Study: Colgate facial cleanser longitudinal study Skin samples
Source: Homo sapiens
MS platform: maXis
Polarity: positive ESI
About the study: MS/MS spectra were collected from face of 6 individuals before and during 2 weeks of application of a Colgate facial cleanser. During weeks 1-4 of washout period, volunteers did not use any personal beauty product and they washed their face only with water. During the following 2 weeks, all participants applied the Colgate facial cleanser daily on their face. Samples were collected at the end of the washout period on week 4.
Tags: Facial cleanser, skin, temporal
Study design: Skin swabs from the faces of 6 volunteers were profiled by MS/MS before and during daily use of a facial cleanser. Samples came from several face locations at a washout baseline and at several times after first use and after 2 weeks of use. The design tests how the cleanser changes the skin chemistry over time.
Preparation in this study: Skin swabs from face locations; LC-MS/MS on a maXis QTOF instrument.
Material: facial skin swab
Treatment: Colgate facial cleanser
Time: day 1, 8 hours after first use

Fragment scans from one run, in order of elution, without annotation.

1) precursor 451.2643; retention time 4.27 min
171.112 [24.3]; 189.121 [15.0]; 207.099 [14.5]; 227.136 [48.5]; 233.082 [17.9]; 245.151 [80.8]; 246.137 [25.0]; 309.219 [18.6]; 397.195 [15.1]; 415.196 [24.7]; 415.235 [67.9]; 433.242 [19.7]; 449.244 [40.5]; 451.262 [100.0]

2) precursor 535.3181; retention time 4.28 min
134.075 [27.3]; 175.114 [34.4]; 185.142 [32.4]; 193.090 [25.3]; 195.072 [29.9]; 265.151 [29.5]; 322.171 [26.6]; 337.175 [31.5]; 390.083 [28.6]; 419.225 [36.7]; 461.261 [28.2]; 517.328 [31.5]; 519.321 [25.0]; 533.274 [100.0]

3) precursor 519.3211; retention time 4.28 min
117.058 [16.1]; 137.053 [10.9]; 167.069 [11.2]; 167.111 [11.9]; 205.103 [11.6]; 239.131 [11.1]; 307.193 [13.2]; 333.198 [11.5]; 335.182 [15.2]; 501.255 [10.6]; 501.316 [18.0]; 517.267 [25.4]; 517.307 [29.0]; 519.321 [100.0]

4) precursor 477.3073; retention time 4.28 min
113.057 [17.1]; 125.095 [16.7]; 166.084 [13.8]; 189.091 [18.9]; 196.121 [21.3]; 261.107 [100.0]; 263.124 [18.9]; 266.143 [15.7]; 270.181 [13.6]; 363.213 [15.9]; 425.301 [17.6]; 443.266 [29.0]; 461.329 [20.0]; 475.267 [42.3]

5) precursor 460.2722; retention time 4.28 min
99.043 [60.7]; 132.065 [47.4]; 162.072 [52.7]; 166.061 [61.3]; 196.120 [56.7]; 227.129 [67.3]; 245.141 [62.7]; 279.208 [46.0]; 289.165 [49.3]; 441.244 [56.7]; 442.209 [66.0]; 443.267 [100.0]; 457.232 [58.0]; 458.245 [77.3]

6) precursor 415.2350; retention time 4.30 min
97.028 [10.5]; 107.088 [7.9]; 109.100 [8.8]; 140.065 [8.1]; 167.069 [12.3]; 181.049 [11.8]; 189.116 [14.7]; 191.069 [25.6]; 204.112 [11.3]; 227.139 [16.3]; 327.157 [9.3]; 365.248 [8.0]; 397.243 [12.4]; 415.239 [100.0]

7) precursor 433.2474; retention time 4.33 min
127.073 [29.3]; 171.104 [26.0]; 227.125 [46.7]; 233.156 [25.4]; 245.136 [58.4]; 311.217 [19.8]; 397.218 [27.9]; 399.216 [19.6]; 415.231 [100.0]; 415.276 [21.1]; 416.233 [17.8]; 417.252 [21.3]; 431.195 [18.6]; 431.239 [34.3]

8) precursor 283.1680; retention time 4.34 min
95.083 [3.6]; 97.062 [4.1]; 107.045 [100.0]; 117.094 [3.9]; 129.090 [6.2]; 133.058 [6.7]; 173.090 [3.9]; 189.123 [22.2]; 225.105 [4.0]; 243.217 [3.8]; 265.104 [3.7]; 265.156 [4.8]; 266.237 [3.7]; 267.160 [3.8]

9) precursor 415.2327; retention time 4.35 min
97.100 [23.7]; 107.089 [20.5]; 171.100 [26.7]; 179.101 [19.0]; 181.040 [16.4]; 191.077 [17.9]; 199.139 [19.8]; 225.107 [17.3]; 231.129 [20.3]; 355.231 [16.6]; 381.251 [16.8]; 397.220 [30.5]; 398.190 [20.3]; 415.229 [100.0]

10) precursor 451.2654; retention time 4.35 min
99.044 [10.1]; 167.105 [8.3]; 223.089 [7.1]; 227.128 [30.5]; 235.096 [9.8]; 245.141 [15.2]; 391.162 [7.7]; 393.231 [9.4]; 397.215 [9.9]; 415.229 [75.7]; 416.226 [10.5]; 449.255 [45.8]; 449.297 [21.3]; 451.268 [100.0]

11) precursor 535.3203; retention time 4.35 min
143.105 [12.5]; 152.058 [9.4]; 165.125 [12.5]; 195.105 [9.1]; 267.158 [9.8]; 309.161 [15.4]; 315.190 [13.4]; 317.154 [13.0]; 363.203 [9.1]; 373.243 [13.8]; 532.320 [14.9]; 533.269 [19.7]; 533.309 [49.1]; 535.324 [100.0]

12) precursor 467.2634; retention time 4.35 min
97.066 [25.2]; 225.109 [30.1]; 249.157 [28.5]; 251.119 [27.8]; 253.177 [23.6]; 283.161 [30.7]; 335.213 [23.3]; 349.214 [24.6]; 367.212 [36.6]; 432.249 [22.0]; 449.288 [38.5]; 451.271 [27.2]; 465.236 [100.0]; 465.286 [77.7]

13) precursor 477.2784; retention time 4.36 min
136.058 [10.5]; 153.083 [11.9]; 199.081 [8.6]; 211.131 [19.3]; 223.138 [8.3]; 227.126 [11.9]; 275.171 [8.7]; 353.100 [10.1]; 375.207 [8.9]; 442.231 [9.4]; 459.269 [8.4]; 461.318 [9.3]; 475.258 [100.0]; 477.277 [84.9]

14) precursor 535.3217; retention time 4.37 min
177.058 [8.7]; 177.130 [9.7]; 184.067 [12.3]; 309.176 [10.4]; 325.202 [7.9]; 373.235 [11.4]; 433.251 [8.9]; 475.266 [8.8]; 515.297 [10.2]; 517.328 [13.9]; 519.334 [8.6]; 533.275 [29.2]; 533.303 [29.5]; 535.323 [100.0]

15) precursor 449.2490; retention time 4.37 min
123.116 [12.4]; 137.060 [13.1]; 163.072 [11.6]; 163.110 [18.8]; 167.069 [19.0]; 177.091 [18.6]; 197.085 [12.9]; 248.065 [11.8]; 251.128 [16.0]; 270.108 [11.9]; 302.174 [13.7]; 333.171 [12.3]; 447.239 [29.9]; 449.250 [100.0]

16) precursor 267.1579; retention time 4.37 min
145.110 [8.0]; 150.067 [9.7]; 151.075 [10.0]; 161.123 [8.3]; 167.098 [8.9]; 176.073 [8.0]; 207.207 [13.0]; 228.235 [8.9]; 231.173 [8.2]; 239.992 [5.2]; 244.061 [8.2]; 250.123 [11.8]; 251.235 [9.1]; 267.156 [100.0]

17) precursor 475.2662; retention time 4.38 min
110.102 [19.3]; 125.096 [35.1]; 223.161 [22.6]; 233.161 [20.9]; 267.158 [18.8]; 293.210 [24.6]; 301.189 [19.5]; 387.260 [29.1]; 439.340 [25.1]; 457.289 [26.0]; 459.215 [23.0]; 459.253 [33.7]; 473.255 [34.9]; 475.265 [100.0]

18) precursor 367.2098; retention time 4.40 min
113.083 [32.3]; 131.082 [26.5]; 155.067 [39.6]; 209.121 [35.0]; 229.151 [34.2]; 303.215 [34.2]; 331.184 [26.5]; 332.114 [30.8]; 332.195 [31.5]; 341.223 [35.0]; 348.222 [44.2]; 351.221 [32.7]; 365.163 [31.5]; 365.204 [100.0]

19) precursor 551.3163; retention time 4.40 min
167.068 [15.5]; 181.044 [13.2]; 184.078 [16.1]; 221.161 [17.4]; 284.098 [13.0]; 325.164 [12.4]; 327.128 [16.5]; 343.205 [13.9]; 359.152 [24.9]; 450.252 [12.6]; 531.313 [12.4]; 548.377 [12.7]; 549.302 [75.5]; 551.317 [100.0]

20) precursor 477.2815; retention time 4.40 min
141.022 [14.6]; 154.111 [10.9]; 166.089 [12.4]; 203.137 [13.9]; 206.095 [10.7]; 245.134 [23.0]; 251.155 [11.3]; 267.160 [14.9]; 285.118 [10.9]; 287.145 [29.4]; 325.258 [11.0]; 459.264 [24.6]; 475.262 [58.9]; 477.282 [100.0]

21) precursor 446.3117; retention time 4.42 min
95.085 [3.3]; 143.107 [3.4]; 156.077 [100.0]; 157.075 [4.3]; 163.113 [3.4]; 182.114 [4.7]; 227.132 [4.0]; 239.119 [4.6]; 245.142 [6.1]; 257.136 [6.2]; 311.224 [4.0]; 409.218 [6.4]; 427.224 [7.2]; 446.307 [5.9]

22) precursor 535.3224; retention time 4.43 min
97.029 [7.5]; 109.065 [7.7]; 177.133 [7.4]; 264.107 [11.8]; 283.197 [7.6]; 290.144 [7.7]; 290.215 [6.7]; 307.185 [8.7]; 308.206 [7.6]; 381.173 [10.1]; 515.319 [7.9]; 533.269 [10.1]; 533.313 [16.2]; 535.326 [100.0]

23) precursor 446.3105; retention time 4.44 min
110.074 [18.3]; 125.098 [7.4]; 156.078 [100.0]; 199.087 [4.9]; 207.134 [5.0]; 219.167 [6.1]; 228.122 [11.8]; 239.128 [9.6]; 247.102 [7.1]; 249.110 [5.8]; 253.159 [7.1]; 257.145 [5.5]; 411.271 [6.0]; 428.278 [5.4]

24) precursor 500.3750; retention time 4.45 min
109.099 [48.4]; 117.090 [100.0]; 121.099 [53.0]; 125.051 [45.1]; 133.086 [40.8]; 167.110 [62.5]; 175.153 [39.0]; 183.101 [46.5]; 267.201 [42.7]; 353.226 [46.0]; 483.346 [82.2]; 498.254 [44.6]; 498.337 [40.4]; 500.372 [95.8]

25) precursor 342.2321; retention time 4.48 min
83.051 [44.6]; 111.083 [45.0]; 167.109 [41.4]; 181.125 [45.9]; 228.132 [100.0]; 249.195 [45.9]; 250.147 [43.2]; 268.203 [43.6]; 306.220 [46.8]; 309.211 [44.6]; 324.188 [67.7]; 324.235 [80.9]; 325.207 [48.2]; 325.229 [49.1]

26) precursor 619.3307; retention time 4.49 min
227.167 [14.6]; 228.156 [15.1]; 274.937 [19.2]; 288.927 [17.4]; 290.930 [21.1]; 391.971 [13.7]; 413.987 [13.4]; 457.982 [18.2]; 466.210 [14.6]; 475.990 [19.9]; 540.022 [15.0]; 617.316 [29.9]; 617.360 [28.9]; 619.338 [100.0]

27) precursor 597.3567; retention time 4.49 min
95.056 [35.8]; 133.090 [61.3]; 145.120 [35.3]; 147.035 [39.7]; 163.062 [41.2]; 173.138 [48.5]; 237.236 [53.4]; 249.150 [46.6]; 255.245 [100.0]; 309.134 [40.7]; 356.130 [48.0]; 479.188 [40.7]; 580.362 [36.8]; 595.233 [62.7]

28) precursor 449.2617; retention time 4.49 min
95.049 [9.9]; 97.101 [8.6]; 109.104 [10.4]; 124.120 [9.2]; 137.057 [11.0]; 184.077 [15.2]; 193.119 [18.4]; 251.167 [8.9]; 307.193 [9.2]; 397.268 [9.3]; 431.253 [10.9]; 433.276 [9.8]; 447.232 [16.9]; 449.258 [100.0]

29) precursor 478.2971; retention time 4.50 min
99.045 [58.7]; 137.065 [61.1]; 209.160 [58.7]; 255.152 [65.1]; 273.116 [74.6]; 287.215 [63.5]; 293.033 [66.7]; 323.142 [68.3]; 367.183 [61.9]; 443.300 [100.0]; 461.269 [72.2]; 475.269 [65.1]; 476.257 [64.3]; 476.304 [71.4]

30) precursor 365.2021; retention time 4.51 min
125.106 [43.1]; 127.116 [48.1]; 159.080 [36.5]; 191.187 [38.1]; 207.100 [40.9]; 269.211 [38.7]; 310.217 [50.8]; 329.215 [38.1]; 331.150 [43.6]; 345.261 [53.6]; 363.192 [50.3]; 363.225 [91.7]; 363.275 [44.2]; 365.197 [100.0]
